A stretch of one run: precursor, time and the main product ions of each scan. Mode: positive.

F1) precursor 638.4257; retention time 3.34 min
- main peaks: 59.064, 638.430
- other peaks: 58.890, 184.078, 394.091, 542.200, 581.250, 582.242, 582.289, 620.420, 621.302

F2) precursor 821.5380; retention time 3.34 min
- main peaks: 506.184, 562.241, 562.263, 618.307, 618.337, 674.371, 704.456, 804.500, 821.542
- other peaks: 219.177, 456.200, 674.407, 735.325, 761.475, 804.513, 804.549

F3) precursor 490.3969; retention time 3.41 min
- main peaks: 237.165, 430.333, 432.345, 448.339, 490.391
- other peaks: 59.061, 83.086, 100.114, 100.126, 138.055, 166.046, 166.056, 179.106, 237.151, 371.239, 414.349, 430.315, 432.374

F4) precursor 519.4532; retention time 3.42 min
- main peaks: 88.112, 166.049, 432.343, 501.349
- other peaks: 168.066, 398.985

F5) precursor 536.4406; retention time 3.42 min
- main peaks: 478.388, 536.444
- other peaks: 59.064, 140.068, 281.045, 281.061, 414.376, 415.960, 424.358, 442.360, 442.376, 460.379, 503.090, 518.392, 519.141

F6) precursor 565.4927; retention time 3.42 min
- main peaks: 460.378, 478.387, 565.490
- other peaks: 88.113, 414.374, 442.367, 460.417, 548.328, 548.434

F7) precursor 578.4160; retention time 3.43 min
- main peaks: 578.414
- other peaks: 104.108, 184.067, 184.077, 560.405, 560.479, 561.374

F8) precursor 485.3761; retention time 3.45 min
- main peaks: 485.378
- other peaks: 119.084, 172.074, 172.981, 234.976, 268.304, 283.249, 309.269, 326.280, 326.290, 365.014, 382.367, 468.353

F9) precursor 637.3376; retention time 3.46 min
- main peaks: 637.343
- other peaks: 165.030, 297.133, 353.188, 525.166, 525.207, 525.229, 533.145, 581.220, 581.277

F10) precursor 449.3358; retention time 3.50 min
- main peaks: 59.064, 449.340

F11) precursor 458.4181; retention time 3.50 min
- main peaks: 88.112, 397.280, 398.292
- other peaks: 121.071, 155.028, 174.044, 285.165, 416.309

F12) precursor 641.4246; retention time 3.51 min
- main peaks: 219.174
- other peaks: 606.471, 624.406, 641.418

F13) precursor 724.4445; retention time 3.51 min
- main peaks: 724.438
- other peaks: 59.064, 88.114, 184.073, 637.346

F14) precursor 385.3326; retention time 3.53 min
- main peaks: 385.332
- other peaks: 59.065, 71.048, 71.088, 102.124, 109.101, 125.079, 273.095, 350.349, 367.344, 368.388

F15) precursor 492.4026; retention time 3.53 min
- main peaks: 102.128, 307.109, 363.173, 419.238, 475.291
- other peaks: 60.086, 83.099, 175.117, 251.045, 325.214, 411.088, 492.399

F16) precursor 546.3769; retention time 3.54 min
- main peaks: 133.066, 177.093, 391.382
- other peaks: 105.068, 119.083, 133.105, 135.079

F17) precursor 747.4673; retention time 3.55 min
- main peaks: 506.193, 562.253, 618.314, 674.379, 730.443, 747.459
- other peaks: 163.112, 184.073, 276.099, 294.108, 382.149, 400.145, 438.199, 488.186, 544.245, 600.305, 674.445, 687.359, 730.332

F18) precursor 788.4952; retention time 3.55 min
- main peaks: 59.063, 184.073, 397.289, 415.301, 770.539
- other peaks: 149.025, 173.039, 174.047, 728.204, 728.313, 771.592

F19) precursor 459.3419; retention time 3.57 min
- main peaks: 459.346
- other peaks: 69.052, 338.962

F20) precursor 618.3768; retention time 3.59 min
- main peaks: 88.113, 618.369
- other peaks: 119.080, 228.147, 531.285, 556.252

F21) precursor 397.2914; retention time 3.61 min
- main peaks: 149.024, 150.028, 173.040, 285.168, 323.222, 380.224, 397.296
- other peaks: 57.075, 113.133, 155.029, 173.056, 232.959, 234.963, 240.982, 250.073, 256.966

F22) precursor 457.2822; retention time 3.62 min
- main peaks: 323.227, 341.240, 397.297
- other peaks: 173.046, 323.244, 397.251, 397.263, 457.283

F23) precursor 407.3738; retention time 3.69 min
- main peaks: 366.328, 407.370
- other peaks: 150.043, 151.131, 263.263, 282.052, 365.309, 389.355, 389.372

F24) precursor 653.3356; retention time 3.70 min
- main peaks: 369.182, 541.155, 597.220
- other peaks: 181.027, 236.155, 329.103, 353.003, 409.071, 447.180, 465.212, 485.093, 499.167, 597.263, 621.308, 651.222

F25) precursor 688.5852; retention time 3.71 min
- main peaks: 149.022, 391.283
- other peaks: 113.136, 167.033, 261.149, 279.161, 298.311, 341.310, 391.308, 392.295, 393.300, 541.169, 597.219, 653.467, 688.577

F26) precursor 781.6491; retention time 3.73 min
- main peaks: 381.297, 423.344
- other peaks: 184.074, 423.306, 721.303

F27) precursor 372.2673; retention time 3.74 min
- main peaks: 119.086, 220.124, 235.151, 355.117, 372.268
- other peaks: 133.087, 234.131, 265.059, 311.302, 312.335, 355.213, 355.267

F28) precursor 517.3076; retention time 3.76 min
- main peaks: 323.226, 341.241, 457.284
- other peaks: 303.118, 337.240, 355.250, 359.231, 397.251, 397.275, 455.216, 475.288

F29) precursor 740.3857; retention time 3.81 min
- main peaks: 88.115, 381.292, 381.301, 636.168
- other peaks: 413.262, 680.121

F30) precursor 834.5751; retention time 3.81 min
- main peaks: 817.544
- other peaks: 184.070, 219.170, 336.188, 429.374, 576.271, 604.331, 614.365, 632.302, 632.342, 660.412, 705.313, 705.426, 730.333, 757.507, 761.478, 772.518, 775.470, 816.536, 817.601, 834.564

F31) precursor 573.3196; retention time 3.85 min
- main peaks: 161.131, 573.317
- other peaks: 83.052, 119.085, 133.063, 133.102, 175.109, 182.184, 263.130, 305.173, 307.111, 321.234, 346.956, 408.906, 411.172, 439.255, 445.412, 446.414, 463.410, 471.199, 537.464, 555.416

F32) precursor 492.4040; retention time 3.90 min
- main peaks: 102.129, 363.172, 475.296, 492.400
- other peaks: 60.084, 251.047, 307.110, 325.214, 419.235, 475.180

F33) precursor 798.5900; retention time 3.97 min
- main peaks: 391.284
- other peaks: 149.023, 167.034, 184.073, 261.148, 279.158, 408.313, 780.551, 798.579

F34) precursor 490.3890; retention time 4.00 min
- main peaks: 100.114, 166.050, 430.331, 490.384
- other peaks: 83.089, 179.108, 204.986, 313.207, 318.108, 335.114, 353.136, 371.236, 371.254, 410.352, 448.354, 472.389, 472.405, 473.141

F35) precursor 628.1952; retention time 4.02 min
- main peaks: 223.063, 341.019, 355.070, 371.100, 445.118, 628.190
- other peaks: 73.049, 207.033, 225.047, 241.072, 267.003, 281.052, 285.017, 297.081, 299.065, 324.991, 359.025, 429.091, 593.155

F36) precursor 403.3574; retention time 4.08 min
- main peaks: 137.053, 385.278, 385.346, 386.343, 403.362
- other peaks: 149.110, 149.127, 231.174, 254.953

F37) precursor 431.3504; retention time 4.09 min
- main peaks: 167.070, 297.277, 298.282, 431.353
- other peaks: 69.070, 85.107, 95.088, 109.106, 119.088, 151.074, 170.087, 174.150, 177.090, 203.108, 221.119, 308.945, 413.387

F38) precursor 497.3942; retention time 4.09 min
- main peaks: 59.062, 256.970, 497.393
- other peaks: 139.036

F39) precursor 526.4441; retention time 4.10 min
- main peaks: 88.113, 509.389, 526.438
- other peaks: 98.978, 105.122, 133.084, 136.065, 327.192, 327.204

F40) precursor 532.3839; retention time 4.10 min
- main peaks: 370.325, 532.389
- other peaks: 129.054, 153.110, 199.147, 209.195, 259.155, 403.216, 413.290, 497.400, 515.318, 515.358

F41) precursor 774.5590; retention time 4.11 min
- main peaks: 184.071, 756.549, 774.568
- other peaks: 383.359, 384.334, 444.390, 462.399, 714.354

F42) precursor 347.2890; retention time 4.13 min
- main peaks: 98.985, 133.112, 139.003, 157.012, 181.057, 183.060, 227.002, 243.014, 245.029, 312.225, 330.015, 330.096
- other peaks: 225.008, 227.058, 275.209

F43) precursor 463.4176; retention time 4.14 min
- main peaks: 445.388
- other peaks: 71.089, 151.076, 152.081, 165.089, 166.087, 167.089, 175.078, 177.089, 178.089, 189.091, 192.108, 203.108, 204.111, 217.123, 404.365, 428.362, 446.130, 446.382

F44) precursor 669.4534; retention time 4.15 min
- main peaks: 119.086, 219.174, 237.164, 279.097, 596.381, 652.368
- other peaks: 111.053, 120.090, 133.066, 135.098, 184.075, 195.117, 222.140, 236.152, 238.169, 279.154, 280.122, 283.257, 413.201, 415.221, 416.207, 609.422

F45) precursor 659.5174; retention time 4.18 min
- main peaks: 184.073, 599.427, 659.512
- other peaks: 86.096, 269.092, 269.137, 317.181, 319.195, 343.232, 413.279, 597.427, 598.430, 599.385, 600.419, 617.448, 623.428, 623.463, 624.479, 641.419

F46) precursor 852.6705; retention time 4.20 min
- main peaks: 444.382, 462.394
- other peaks: 414.272, 415.359, 427.352, 433.353, 445.357, 461.365, 792.414

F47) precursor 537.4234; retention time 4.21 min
- main peaks: 59.064, 537.428
- other peaks: 147.064, 281.052, 282.051, 337.206, 341.022, 365.072, 370.924, 372.946, 416.043, 417.148, 417.276, 417.300, 435.169, 435.293, 451.312, 477.331, 477.352, 495.332, 504.099

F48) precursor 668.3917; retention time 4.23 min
- main peaks: 119.087, 237.164, 651.377, 668.392
- other peaks: 131.090, 133.062, 135.083, 235.147, 237.185, 279.121, 281.140, 397.198, 413.199, 415.214, 427.205, 531.271, 651.355, 651.412

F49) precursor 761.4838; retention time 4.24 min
- main peaks: 219.175, 761.484
- other peaks: 179.108, 184.074, 203.143, 526.301, 688.378, 744.450, 744.491

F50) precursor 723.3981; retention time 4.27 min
- main peaks: 723.400
- other peaks: 59.065, 117.088, 173.163, 175.136, 185.067, 219.172, 233.173, 637.301, 663.239

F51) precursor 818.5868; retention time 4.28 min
- main peaks: 800.577, 818.588
- other peaks: 184.073, 219.172, 524.373, 654.363, 696.377, 714.332, 714.415, 716.374, 756.435, 758.405, 758.445, 759.504, 800.513, 801.531, 815.995

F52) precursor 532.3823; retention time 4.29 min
- main peaks: 352.264, 369.274, 412.270, 515.389, 532.386
- other peaks: 71.089, 241.221, 289.289, 325.310, 351.243, 351.261, 370.326, 371.246, 399.283, 412.310, 412.324, 427.949, 473.357

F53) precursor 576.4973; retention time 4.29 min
- main peaks: 279.232, 541.464, 559.467, 576.492
- other peaks: 119.091, 149.136, 161.133, 195.140, 209.150, 284.991, 296.231, 375.322, 383.322, 425.344, 433.154, 440.412, 471.394, 523.434, 523.463, 541.439, 559.296

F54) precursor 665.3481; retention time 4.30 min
- main peaks: 119.085, 133.064, 237.163, 411.179, 665.345
- other peaks: 59.055, 173.153, 199.118, 235.149, 251.146, 259.095, 279.125, 307.127, 395.177, 429.191, 441.178, 441.197, 545.255, 603.420

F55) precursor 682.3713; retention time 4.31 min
- main peaks: 119.085, 133.065, 237.165, 307.117, 665.346
- other peaks: 235.145, 261.112, 279.124, 381.200, 411.180, 429.190, 441.171, 441.191, 531.253, 531.272, 545.243, 545.260, 640.332, 682.363

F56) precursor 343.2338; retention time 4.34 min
- main peaks: 162.947, 163.076, 240.233, 334.235, 343.238
- other peaks: 59.062, 71.085, 93.075, 98.977, 105.033, 152.916, 162.989, 180.954, 180.976, 194.943, 223.016, 236.239, 264.269, 283.221, 326.311, 326.336, 326.375

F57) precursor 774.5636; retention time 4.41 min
- main peaks: 184.074, 756.552, 774.557

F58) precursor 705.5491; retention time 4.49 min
- main peaks: 184.073, 451.330, 705.547
- other peaks: 315.200, 414.287, 437.298, 465.346, 585.404, 645.394, 645.434, 687.538

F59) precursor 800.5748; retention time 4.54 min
- main peaks: 184.073, 392.284, 782.565, 800.568
- other peaks: 149.023, 150.027, 167.036, 277.185, 279.156, 280.170, 351.216, 391.282, 393.243, 393.290, 411.266, 445.365, 659.525, 740.482, 782.506

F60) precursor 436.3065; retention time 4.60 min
- main peaks: 149.024, 293.176, 376.293, 391.289, 394.302, 419.159
- other peaks: 85.102, 127.147, 167.043, 324.217, 338.242, 380.270, 419.355

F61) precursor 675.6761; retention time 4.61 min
- main peaks: 184.073, 185.076, 338.341, 675.673
- other peaks: 135.121, 166.058, 186.078, 267.173, 303.305, 321.316, 615.412

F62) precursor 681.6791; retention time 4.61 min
- main peaks: 344.352, 621.412
- other peaks: 369.197, 664.465

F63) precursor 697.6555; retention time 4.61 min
- main peaks: 184.073, 360.328, 637.460, 656.310
- other peaks: 59.063, 656.286, 680.380

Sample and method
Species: Homo sapiens
Clinical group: metabolic syndrome
Time: visit 1
Material: plasma
Title: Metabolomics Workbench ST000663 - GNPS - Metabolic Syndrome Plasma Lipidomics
